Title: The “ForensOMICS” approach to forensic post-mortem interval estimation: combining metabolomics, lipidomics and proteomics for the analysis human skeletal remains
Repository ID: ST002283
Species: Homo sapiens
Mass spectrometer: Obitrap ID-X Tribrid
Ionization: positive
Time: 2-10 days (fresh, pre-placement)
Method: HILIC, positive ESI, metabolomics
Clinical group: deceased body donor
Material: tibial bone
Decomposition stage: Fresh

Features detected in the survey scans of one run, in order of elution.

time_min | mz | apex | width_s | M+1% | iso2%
1.63 | 941.798 | 1.4e5 | 3 | - | -
1.63 | 853.724 | 1.2e5 | 6 | - | -
1.63 | 921.754 | 1.2e5 | 5 | - | -
1.63 | 878.736 | 1.2e5 | 3 | - | -
1.63 | 940.791 | 1.2e5 | 6 | - | -
1.63 | 707.493 | 1.2e5 | 4 | - | -
1.63 | 920.752 | 1.2e5 | 5 | - | -
1.63 | 794.681 | 1.1e5 | 6 | 32 | -
1.63 | 737.500 | 1.1e5 | 4 | - | -
1.63 | 623.384 | 1.0e5 | 4 | - | -
1.63 | 840.124 | 8.8e4 | 3 | - | -
1.63 | 631.493 | 8.8e4 | 3 | - | -
1.63 | 537.534 | 8.2e4 | 3 | - | -
1.63 | 170.122 | 8.1e4 | 4 | - | -
1.63 | 943.813 | 6.5e4 | 6 | - | -
1.63 | 170.118 | 5.8e4 | 3 | - | -
1.63 | 165.865 | 5.3e4 | 5 | - | -
1.64 | 371.100 | 9.3e4 | 3 | - | -
1.64 | 944.823 | 9.1e4 | 8 | - | -
1.64 | 623.801 | 6.1e4 | 3 | - | -
1.66 | 473.316 | 1.3e5 | 3 | - | -
1.66 | 894.750 | 1.1e5 | 6 | - | -
1.66 | 882.761 | 9.9e4 | 6 | - | -
1.67 | 770.633 | 2.9e5 | 5 | 45 | -
1.67 | 726.607 | 2.8e5 | 3 | - | -
1.67 | 736.541 | 2.7e5 | 6 | - | -
1.67 | 926.812 | 2.6e5 | 11 | 53 | -
1.67 | 522.435 | 2.6e5 | 5 | - | -
1.67 | 478.446 | 2.6e5 | 3 | - | -
1.67 | 682.580 | 2.6e5 | 4 | - | -
1.67 | 922.776 | 2.3e5 | 7 | 81 | -
1.67 | 566.460 | 2.2e5 | 5 | - | -
1.67 | 536.487 | 2.1e5 | 4 | - | -
1.67 | 403.232 | 2.1e5 | 3 | - | -
1.67 | 793.606 | 2.0e5 | 6 | - | -
1.67 | 814.072 | 2.0e5 | 10 | - | -
1.67 | 594.492 | 1.9e5 | 5 | - | -
1.67 | 580.477 | 1.6e5 | 3 | - | -
1.67 | 475.296 | 1.6e5 | 5 | - | -
1.67 | 478.409 | 1.6e5 | 6 | - | -
